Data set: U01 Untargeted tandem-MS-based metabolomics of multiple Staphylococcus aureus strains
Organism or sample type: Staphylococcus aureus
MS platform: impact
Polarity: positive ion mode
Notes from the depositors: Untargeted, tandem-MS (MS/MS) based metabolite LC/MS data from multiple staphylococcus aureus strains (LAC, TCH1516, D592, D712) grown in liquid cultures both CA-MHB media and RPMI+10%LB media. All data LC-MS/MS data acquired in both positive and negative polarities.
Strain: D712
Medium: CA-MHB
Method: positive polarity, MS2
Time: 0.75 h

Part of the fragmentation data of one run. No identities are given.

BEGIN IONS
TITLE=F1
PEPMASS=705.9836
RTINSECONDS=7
176.0699 73
268.9149 45
302.8506 62
318.0129 40
431.8133 44
515.7704 42
582.0413 63
602.0208 93
622.0260 46
644.0153 999
645.0142 206
645.9483 50
646.0276 53
705.9910 195
END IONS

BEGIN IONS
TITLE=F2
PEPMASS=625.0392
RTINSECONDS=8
393.9689 30
477.9893 56
540.0056 132
558.0149 33
622.0286 999
623.0328 307
END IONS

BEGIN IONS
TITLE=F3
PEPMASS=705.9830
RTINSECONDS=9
86.0947 61
324.8507 54
533.9390 48
542.4730 64
567.9008 51
602.0226 257
622.0355 58
639.9985 82
644.0113 999
645.0161 161
685.9951 87
705.9771 431
END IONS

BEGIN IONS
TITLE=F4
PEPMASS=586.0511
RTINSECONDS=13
191.0752 999
192.0808 93
328.1368 60
337.1801 70
353.1455 90
359.1672 246
405.1649 49
421.1277 30
427.1456 38
451.1469 40
499.2303 35
500.2574 40
501.2621 31
505.2551 260
506.2531 67
515.2225 42
521.2328 197
522.2255 34
527.2525 108
573.2315 31
END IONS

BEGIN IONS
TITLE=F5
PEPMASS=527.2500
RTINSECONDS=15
84.0723 83
98.9131 68
130.0907 96
147.1090 244
150.0161 112
164.0296 329
177.0206 308
191.0753 999
192.0773 124
200.8551 76
210.0156 68
219.0847 97
222.8883 68
244.8694 207
246.8680 89
257.9401 80
300.9751 60
302.8295 62
304.8232 102
308.9836 61
333.0454 59
383.0967 65
END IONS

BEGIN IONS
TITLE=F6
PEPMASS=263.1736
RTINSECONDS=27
84.0792 170
86.0942 520
87.0974 36
98.0582 109
110.0704 48
126.0527 85
129.0999 199
130.0851 465
131.0881 52
136.0756 49
147.1119 524
157.1335 310
188.1075 40
209.1288 69
226.1544 122
227.1437 38
244.1655 999
245.1673 126
END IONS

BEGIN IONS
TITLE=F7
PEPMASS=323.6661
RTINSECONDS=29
84.0426 138
84.0784 79
102.0528 158
104.0515 179
110.0589 59
127.0846 285
129.1003 236
130.0847 321
141.1013 91
147.1115 419
155.0803 347
173.0915 141
175.0876 246
176.0915 45
183.0746 49
203.0847 60
209.1278 73
226.1539 163
244.1649 999
245.1680 136
309.1533 46
315.2020 141
END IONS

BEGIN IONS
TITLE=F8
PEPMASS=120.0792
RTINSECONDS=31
77.0371 133
91.0531 374
92.0560 48
102.0441 132
103.0525 999
104.0556 159
118.0636 141
120.0793 160
END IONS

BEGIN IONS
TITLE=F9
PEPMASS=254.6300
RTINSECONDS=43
84.0421 75
86.0956 79
93.0431 106
110.0702 999
111.0712 79
112.0799 31
129.1023 33
136.0858 41
141.0639 39
166.0626 36
167.1184 35
178.1358 35
181.1051 45
195.1127 113
209.1021 64
227.1131 67
END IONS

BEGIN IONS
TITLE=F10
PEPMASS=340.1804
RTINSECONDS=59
110.0699 999
111.0726 69
130.0485 133
147.0755 127
155.0919 542
176.0813 55
186.0860 77
221.1031 138
227.1021 101
244.1289 118
248.1145 127
249.0980 389
260.1141 127
266.1247 552
267.1283 94
287.1252 137
288.1099 439
289.1117 82
305.1356 396
306.1312 79
323.1460 393
324.1478 72
END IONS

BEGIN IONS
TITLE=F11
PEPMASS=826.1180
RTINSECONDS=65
188.0701 365
189.0728 41
205.0966 111
622.0291 999
623.0326 128
END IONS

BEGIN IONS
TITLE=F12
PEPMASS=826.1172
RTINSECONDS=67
146.0611 35
188.0704 364
189.0749 37
205.0978 80
274.0923 35
622.0292 999
623.0338 149
END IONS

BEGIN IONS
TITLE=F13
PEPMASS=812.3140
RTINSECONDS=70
136.0744 184
203.1024 999
204.1054 98
350.1336 53
366.1653 91
552.2315 106
END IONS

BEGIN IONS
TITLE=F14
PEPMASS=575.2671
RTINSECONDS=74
129.0655 83
133.0591 369
171.0762 53
197.1268 107
198.0868 102
215.1385 180
216.0980 169
217.1339 53
225.1233 68
226.0813 111
241.0813 93
243.1336 74
244.0923 999
245.0947 102
314.1713 56
328.1161 89
345.1414 57
356.1102 156
373.1357 658
374.1379 93
428.2136 58
486.2188 109
END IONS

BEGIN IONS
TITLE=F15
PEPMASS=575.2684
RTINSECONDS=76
129.0649 100
133.0593 361
171.0763 65
197.1286 122
198.0857 148
215.1394 154
216.0979 196
217.1363 68
225.1225 65
226.0830 89
227.1031 71
241.0814 96
243.1333 82
244.0933 999
245.0953 133
328.1143 115
345.1394 62
356.1082 135
373.1355 563
374.1406 136
428.2152 69
486.2200 72
END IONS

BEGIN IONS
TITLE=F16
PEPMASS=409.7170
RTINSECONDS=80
102.0537 201
106.0462 211
120.0771 154
129.0996 947
168.1030 139
183.1519 154
201.1199 170
210.1588 225
222.1238 353
238.1558 164
240.1338 999
241.1373 132
256.1608 211
258.1477 185
259.1470 140
292.1290 135
298.1384 152
309.1497 218
321.1904 225
339.2058 194
353.1741 140
369.1746 198
END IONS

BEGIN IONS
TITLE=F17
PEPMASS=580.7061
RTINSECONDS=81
130.0483 130
141.1013 59
147.0756 139
156.1010 65
157.1007 53
181.0609 55
183.1122 92
183.1485 59
185.0527 68
199.0734 58
201.1233 999
202.1269 72
217.0812 51
229.1163 158
245.0776 104
254.1167 72
256.0948 108
262.1035 173
264.0994 59
282.1080 83
330.2019 86
555.1915 47
END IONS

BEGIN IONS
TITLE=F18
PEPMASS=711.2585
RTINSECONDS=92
139.0861 100
167.0797 187
199.1064 111
227.1018 258
229.1196 113
247.1304 87
296.1256 589
321.1549 305
326.1731 83
344.1818 554
345.1845 116
349.1510 195
413.2017 999
414.2083 173
450.2001 115
478.1921 271
484.2409 86
595.2679 273
596.2758 105
613.2802 257
614.2860 87
711.2614 178
END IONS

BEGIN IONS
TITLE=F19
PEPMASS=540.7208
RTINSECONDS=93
102.0528 61
130.0483 172
141.1011 81
145.0599 50
147.0756 183
156.1003 124
171.0755 67
181.0591 57
185.0564 102
189.0866 89
199.0724 72
201.1226 999
202.1269 92
217.0816 101
227.0666 93
229.1207 131
244.0939 63
245.0767 109
256.0915 90
262.1027 138
286.1397 69
300.1193 52
END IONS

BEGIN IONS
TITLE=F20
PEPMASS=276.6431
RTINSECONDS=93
82.0635 34
84.0425 42
93.0451 67
96.0634 33
110.0689 999
111.0690 74
128.0698 51
139.0851 120
143.1162 44
156.0763 66
167.0834 96
169.1357 33
178.1343 41
181.1045 53
185.0904 49
186.0988 33
190.1347 39
195.0809 34
209.1015 47
223.1534 51
227.1152 116
END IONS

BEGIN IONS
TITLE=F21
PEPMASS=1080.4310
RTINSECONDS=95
229.1197 53
262.1025 143
373.1438 50
433.1560 59
484.2037 102
492.1928 136
502.2146 105
561.2172 53
579.2261 242
580.2213 60
589.2486 69
654.2690 61
672.2870 77
690.2902 82
783.3140 55
801.3224 90
819.3340 152
852.3204 109
934.3596 120
935.3651 50
1062.4248 59
1080.4335 999
END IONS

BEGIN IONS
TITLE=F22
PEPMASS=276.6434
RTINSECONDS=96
82.0629 36
83.0596 72
93.0432 90
110.0696 999
111.0726 85
128.0686 57
139.0833 61
143.1137 37
156.0728 47
167.0805 57
169.1343 82
178.1337 31
185.0903 105
209.1056 88
213.0872 63
223.1585 41
227.1143 133
END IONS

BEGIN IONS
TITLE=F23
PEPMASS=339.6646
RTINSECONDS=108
110.0699 68
130.0485 57
147.0765 61
162.0650 41
165.0776 45
168.0267 54
189.0759 92
190.0603 244
193.0720 52
217.0715 192
218.0605 46
235.0823 999
236.0876 101
259.0805 35
294.1198 107
304.1045 493
305.1030 68
322.1163 209
323.1183 37
END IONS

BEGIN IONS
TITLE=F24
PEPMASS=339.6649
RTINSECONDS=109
110.0710 121
130.0471 45
165.0766 77
180.0798 33
189.0760 139
190.0625 212
191.0634 33
193.0712 50
207.0879 55
217.0717 131
218.0553 65
235.0819 999
236.0875 108
244.1248 42
287.0747 36
294.1180 169
304.1038 509
305.1096 133
322.1127 170
END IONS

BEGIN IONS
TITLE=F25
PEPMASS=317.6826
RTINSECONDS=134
84.0431 102
84.0780 126
91.0532 171
119.0479 247
129.1008 778
130.0487 274
130.1042 70
136.0743 999
137.0795 93
147.0422 140
147.0747 164
173.1288 95
181.1329 67
183.1470 97
210.1619 194
227.1014 330
244.1268 381
247.1450 112
254.1535 55
256.1631 145
275.1389 113
292.1656 127
END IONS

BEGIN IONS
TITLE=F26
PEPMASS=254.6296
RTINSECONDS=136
81.0412 51
84.0420 144
93.0412 41
110.0690 999
111.0742 67
141.0611 32
143.1163 50
178.1368 63
181.1082 74
209.1023 62
227.1115 137
245.1367 46
END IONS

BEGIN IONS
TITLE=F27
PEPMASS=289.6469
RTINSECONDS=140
84.0787 195
111.0553 292
113.0692 367
120.0798 311
130.0635 850
130.0846 591
139.0840 841
141.0660 362
142.0627 220
146.0582 307
150.0555 278
157.0970 333
159.0894 475
167.0825 256
170.0591 233
175.1090 308
179.1182 203
185.0904 999
188.0679 320
195.0749 310
236.1394 243
254.1520 257
END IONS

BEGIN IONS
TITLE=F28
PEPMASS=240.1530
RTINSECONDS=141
81.0428 78
83.0568 47
86.0910 41
93.0424 125
94.0513 41
110.0702 999
111.0684 78
116.0714 67
120.0518 35
138.0647 41
156.0751 105
166.0583 87
178.1330 211
179.1365 73
190.1357 48
197.1276 41
207.1212 35
209.1638 37
218.0909 41
223.1559 123
234.1246 67
235.1237 175
END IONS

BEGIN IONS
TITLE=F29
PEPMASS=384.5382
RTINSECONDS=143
84.0429 73
101.0680 115
110.0697 999
111.0730 67
155.0922 471
166.0600 76
181.0977 76
183.1491 93
207.1236 181
209.0937 70
217.1187 156
221.1047 74
235.1197 285
237.1275 138
248.1161 69
249.0986 220
259.1363 268
266.1264 623
267.1295 78
315.1555 109
345.1683 92
363.1808 248
END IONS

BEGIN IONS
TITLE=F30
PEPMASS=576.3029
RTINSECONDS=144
110.0705 178
155.0930 163
183.1497 66
217.1193 859
218.1217 104
229.1557 78
235.1198 321
249.0992 107
259.1367 130
266.1254 388
267.1292 64
314.1721 999
315.1707 197
363.1791 395
364.1813 67
391.1745 65
405.7254 84
419.7202 125
420.2225 65
428.2151 87
500.2395 132
573.3134 134
END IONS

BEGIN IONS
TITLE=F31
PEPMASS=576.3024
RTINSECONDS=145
110.0699 202
155.0923 162
183.1478 69
195.1118 54
217.1183 809
218.1218 88
235.1192 338
249.0981 111
259.1360 123
266.1249 381
267.1278 78
314.1714 999
315.1689 163
339.2021 51
363.1781 360
364.1800 77
391.1746 67
405.7231 76
419.7214 95
428.2135 52
500.2372 139
573.3150 128
END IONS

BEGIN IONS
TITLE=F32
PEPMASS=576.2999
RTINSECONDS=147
110.0692 152
155.0911 175
183.1484 64
217.1178 845
218.1207 86
235.1181 382
249.0967 123
259.1340 122
266.1237 402
314.1703 999
315.1689 187
331.1614 60
363.1772 432
364.1800 71
391.1722 67
405.7229 67
419.7185 105
428.2138 78
500.2355 150
545.3143 58
573.3143 131
576.2990 57
END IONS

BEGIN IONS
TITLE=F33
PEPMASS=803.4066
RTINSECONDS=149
110.0707 35
155.0930 39
215.1377 243
217.1181 217
266.1247 126
314.1710 999
315.1726 160
363.1788 112
405.7204 41
419.7198 159
420.2218 80
468.2461 90
468.7459 34
500.2354 46
524.3046 46
573.3127 110
576.2998 690
576.8019 500
577.3026 146
577.8044 34
628.2913 96
629.2971 38
END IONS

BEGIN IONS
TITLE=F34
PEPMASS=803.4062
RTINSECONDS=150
215.1381 285
216.1393 44
217.1171 264
229.1169 62
235.1189 79
266.1240 165
314.1700 999
315.1710 196
363.1755 168
405.7249 56
419.7216 194
420.2201 84
455.2134 58
468.2477 87
468.7495 45
500.2346 53
573.3138 105
576.3035 753
576.8020 427
577.3077 145
577.8108 45
628.2938 113
END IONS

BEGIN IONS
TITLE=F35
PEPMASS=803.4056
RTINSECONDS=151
155.0905 53
201.1257 41
215.1388 177
216.1389 42
217.1180 261
235.1190 57
266.1230 112
314.1711 999
315.1719 180
363.1780 125
405.7250 48
419.7189 149
420.2186 73
468.2512 59
468.7421 36
500.2375 45
573.3110 85
576.3033 583
576.8028 436
577.3036 126
577.8082 46
628.2931 136
END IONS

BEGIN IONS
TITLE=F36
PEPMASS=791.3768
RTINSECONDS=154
187.1110 215
187.1423 875
215.1404 999
217.0821 367
229.1227 208
244.0928 379
262.1035 358
314.1721 220
316.1528 470
316.1859 220
330.1678 270
344.1464 234
399.1895 237
413.2045 253
431.2126 855
432.2115 266
445.1887 285
512.2737 358
530.2831 510
641.3226 257
659.3217 398
791.3784 659
END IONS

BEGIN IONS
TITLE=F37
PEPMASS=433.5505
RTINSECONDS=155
101.0686 277
110.0694 947
183.1482 279
193.1077 297
207.1226 324
217.1178 840
221.1029 893
235.1191 418
266.1235 391
278.1441 346
285.1015 719
310.1433 754
314.1742 223
324.1413 301
332.6539 447
349.1628 439
363.1787 432
374.1744 224
388.1728 999
388.6757 359
391.1758 227
413.1618 718
END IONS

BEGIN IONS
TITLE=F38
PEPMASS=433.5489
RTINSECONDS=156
101.0687 380
110.0696 835
183.1490 264
193.1074 363
204.0772 270
207.1235 358
217.1166 935
221.1026 999
235.1186 451
266.1242 440
278.1429 466
285.0999 918
310.1421 819
324.1404 290
332.6523 598
349.1617 498
356.1699 256
363.1769 523
374.1708 305
388.1705 966
388.6703 470
413.1600 787
END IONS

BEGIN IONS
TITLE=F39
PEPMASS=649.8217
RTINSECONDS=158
129.1003 77
181.0973 85
199.1051 89
217.1174 547
221.1040 89
235.1160 139
266.1246 69
285.1014 212
302.1483 62
314.1707 999
315.1744 171
332.6531 97
349.1623 67
363.1764 131
388.1689 139
388.6717 103
413.1609 132
459.2419 186
460.2486 76
493.2390 88
573.3119 77
649.8224 77
END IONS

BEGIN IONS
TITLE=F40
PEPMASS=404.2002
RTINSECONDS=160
84.0791 100
86.0938 125
104.0519 69
110.0701 136
120.0793 61
127.0844 238
129.1017 282
136.0603 999
137.0620 50
143.1168 272
156.0766 63
171.1158 50
175.0892 133
181.1054 49
201.1224 79
203.0893 45
209.1021 61
213.0162 80
226.1549 49
231.1311 54
244.1295 71
248.1625 98
END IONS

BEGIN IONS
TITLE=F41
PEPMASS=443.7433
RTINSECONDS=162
101.0723 65
110.0700 174
136.0739 67
166.0596 177
197.1305 83
201.1242 104
207.1239 83
215.1389 85
217.1176 714
218.1229 73
235.1187 999
236.1210 88
243.1364 82
266.1234 136
276.1074 72
294.1213 69
314.1687 273
315.1727 62
363.1772 426
364.1792 114
385.2560 79
391.1738 132
END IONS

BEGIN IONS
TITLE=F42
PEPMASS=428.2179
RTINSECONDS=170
101.0693 165
110.0700 837
155.0922 299
166.0605 333
183.1483 152
207.1230 236
217.1170 454
235.1187 408
241.1120 188
252.0805 253
259.1358 154
266.1241 508
269.1064 999
270.1090 134
296.1598 135
302.1458 270
324.6550 261
363.1776 390
380.1720 420
380.6727 161
391.1712 138
397.1647 608
END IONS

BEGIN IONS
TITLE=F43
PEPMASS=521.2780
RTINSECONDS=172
84.0800 48
102.0537 120
129.1007 462
171.1120 74
197.1275 112
199.1076 86
201.1228 405
215.1385 48
217.1187 78
226.1551 47
229.1180 297
231.0976 90
241.0811 101
242.1859 79
245.1130 999
246.1162 103
259.0920 208
327.2014 46
346.1613 66
358.1595 98
394.1590 85
443.2132 102
END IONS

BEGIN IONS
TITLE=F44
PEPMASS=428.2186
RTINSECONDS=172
101.0686 181
110.0697 782
155.0920 288
166.0598 359
183.1485 210
197.1286 238
207.1229 258
208.1069 159
217.1183 483
235.1176 391
241.1119 209
252.0811 200
266.1241 448
269.1065 999
270.1085 178
296.1635 159
302.1463 327
324.6566 254
363.1774 399
380.1725 572
380.6758 162
397.1645 569
END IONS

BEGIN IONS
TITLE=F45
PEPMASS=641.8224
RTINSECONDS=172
148.0612 63
183.1490 61
197.1292 74
207.1233 63
217.1180 595
218.1230 105
235.1194 173
244.1293 65
259.0938 55
266.1248 80
269.1080 228
314.1707 999
315.1750 152
363.1778 176
380.1676 136
380.6729 65
391.1710 73
397.1623 245
485.2377 57
534.2660 69
573.3112 58
631.2770 85
END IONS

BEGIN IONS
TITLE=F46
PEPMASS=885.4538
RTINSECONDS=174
215.1382 999
216.1413 103
268.1646 44
272.1599 245
273.1627 33
339.2383 44
367.2334 31
385.2438 829
386.2469 174
END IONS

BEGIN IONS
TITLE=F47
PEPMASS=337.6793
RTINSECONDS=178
84.0434 42
115.0850 51
130.0484 432
136.0744 394
137.0765 42
143.1166 501
144.1199 54
147.0753 617
148.0788 42
171.1114 56
227.1021 301
228.1055 36
233.1281 634
234.1314 119
244.1285 999
245.1322 156
261.1231 141
262.1264 33
END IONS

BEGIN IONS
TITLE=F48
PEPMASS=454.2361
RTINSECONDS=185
110.0692 617
115.0845 152
118.0843 106
155.0918 404
183.1117 310
186.0864 123
226.1171 267
229.1178 281
248.1128 118
249.0980 274
266.1234 774
267.1268 125
288.1081 186
299.1707 129
305.1349 386
323.1453 634
324.1492 98
373.1957 90
408.2329 524
409.2357 101
436.2291 999
437.2315 230
END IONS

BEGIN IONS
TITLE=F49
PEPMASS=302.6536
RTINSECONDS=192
84.0427 36
86.0951 71
91.0524 69
102.0519 62
107.0491 46
110.0702 36
116.0685 312
117.0717 35
119.0477 131
132.0990 45
136.0745 999
137.0740 97
147.0427 109
169.1329 324
170.1392 48
181.0970 49
197.1295 79
203.1176 38
227.1003 40
233.1287 210
234.1309 54
261.1212 98
END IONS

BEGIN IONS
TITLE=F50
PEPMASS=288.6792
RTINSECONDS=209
93.0434 35
95.0589 40
110.0697 999
111.0718 77
116.0693 180
138.0650 35
178.1327 479
179.1354 78
206.1281 50
223.1549 372
224.1581 74
251.1493 162
END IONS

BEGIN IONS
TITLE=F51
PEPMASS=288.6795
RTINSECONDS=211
93.0436 41
95.0596 57
110.0699 999
111.0724 67
116.0693 168
138.0649 41
178.1334 561
179.1370 70
206.1284 68
223.1550 448
224.1580 68
251.1499 165
END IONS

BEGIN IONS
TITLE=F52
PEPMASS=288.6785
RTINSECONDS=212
83.0583 34
93.0428 38
95.0585 50
110.0695 999
111.0727 52
116.0689 156
138.0646 39
178.1328 575
179.1368 68
206.1283 61
223.1547 459
224.1574 71
251.1496 151
END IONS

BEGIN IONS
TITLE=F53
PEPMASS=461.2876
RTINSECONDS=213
86.0943 41
101.0710 71
104.0508 39
110.0693 282
120.0784 111
129.1018 66
138.0641 46
157.0951 229
173.1295 50
178.1328 223
183.1476 193
195.1140 47
205.0999 110
206.1268 59
211.1419 99
217.1348 60
223.1553 247
229.1541 999
230.1544 120
251.1508 133
252.1530 37
263.1390 44
END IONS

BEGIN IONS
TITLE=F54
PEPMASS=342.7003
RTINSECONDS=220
86.0945 179
102.0533 83
133.0592 39
170.1157 33
183.1478 37
197.1280 74
213.0860 247
215.1386 999
216.1414 116
230.1123 144
243.1334 700
244.1355 102
END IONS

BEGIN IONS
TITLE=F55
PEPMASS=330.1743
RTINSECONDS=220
84.0431 83
110.0699 131
120.0791 532
130.0486 171
141.0998 344
143.1165 387
144.1204 63
146.0950 88
148.0574 108
154.0831 79
169.0960 171
169.1314 101
171.1121 335
174.1259 84
197.1030 62
217.1327 999
218.1350 116
225.0969 207
227.1011 123
245.1156 628
246.1181 94
268.1640 102
END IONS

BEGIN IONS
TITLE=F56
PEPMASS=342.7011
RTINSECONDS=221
86.0949 225
102.0529 95
133.0591 64
170.1171 49
183.1492 66
197.1281 73
211.1422 37
213.0867 226
215.1388 999
216.1428 152
230.1131 123
243.1340 691
244.1373 92
END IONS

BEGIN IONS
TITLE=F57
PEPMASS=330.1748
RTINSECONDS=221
102.0518 103
110.0696 80
116.0684 81
120.0789 440
130.0489 159
141.1006 359
143.1161 471
148.0578 114
154.0848 74
169.0961 177
169.1310 123
171.1119 336
172.1129 80
174.1285 93
208.0704 94
217.1327 999
218.1362 160
225.0975 202
227.1040 149
245.1134 703
246.1154 124
268.1667 132
END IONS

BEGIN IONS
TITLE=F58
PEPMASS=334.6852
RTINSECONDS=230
86.0942 141
125.0699 222
139.0868 79
141.1012 272
153.0661 56
156.1011 508
166.0864 70
167.0810 570
168.0839 65
183.1127 64
183.1482 99
184.1060 261
195.0761 237
201.1227 999
202.1258 133
212.1024 347
229.1543 373
230.1555 58
239.1384 197
263.1382 62
267.1333 56
309.1453 228
END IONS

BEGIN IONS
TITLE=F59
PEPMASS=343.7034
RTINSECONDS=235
112.0852 348
113.0690 54
115.0847 86
120.0791 99
127.0849 264
140.0790 106
154.0964 150
155.0806 246
157.1074 108
169.1076 741
170.1092 68
183.1476 59
186.1348 428
197.1030 452
214.1293 999
215.1323 105
217.1332 204
229.1556 273
274.1549 69
294.1560 81
310.1990 56
311.1818 170
END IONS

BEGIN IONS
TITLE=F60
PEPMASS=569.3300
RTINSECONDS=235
115.0870 148
129.1016 178
147.1116 231
169.1330 490
197.1275 419
198.1240 315
213.0870 199
226.1180 936
229.1542 179
230.1130 322
243.1327 349
244.1317 152
262.1392 484
338.1328 167
339.2029 326
341.1797 155
359.1926 999
360.1954 214
371.1907 197
468.2454 369
519.7955 380
520.2939 154
END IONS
